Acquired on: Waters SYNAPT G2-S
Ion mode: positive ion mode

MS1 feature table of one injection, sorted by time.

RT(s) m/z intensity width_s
258 157.102 1.3e3 45
258 132.081 1.3e3 28
258 119.086 1.3e3 20
258 139.956 1.2e3 45
258 175.112 1.2e3 28
258 117.070 1.0e3 15
258 153.069 1.0e3 37
258 173.096 8.9e2 25
258 217.123 8.4e2 37
258 219.101 6.8e2 20
258 309.131 6.4e2 56
258 136.076 4.2e2 61
262 177.128 1.6e3 28
262 180.102 1.1e3 24
262 251.094 8.4e2 28
262 173.058 6.8e2 20
262 261.129 4.9e2 60
262 116.974 3.4e2 65
265 191.070 1.3e3 12
265 233.153 8.0e2 43
265 156.891 5.0e2 149
265 395.132 2.3e2 40
270 243.063 9.2e2 32
270 179.918 6.3e2 96
270 119.090 3.9e2 48
274 453.103 1.6e3 37
274 191.143 1.5e3 12
274 105.071 1.4e3 25
274 154.967 1.1e3 36
274 148.113 8.6e2 25
278 235.133 1.4e3 25
278 297.168 9.1e2 21
282 291.120 2.0e3 28
282 273.111 1.1e3 28
282 545.284 1.1e3 20
282 155.086 9.0e2 16
282 103.956 3.9e2 84
282 219.102 3.4e2 48
282 129.071 2.7e2 36
287 184.886 7.8e2 69
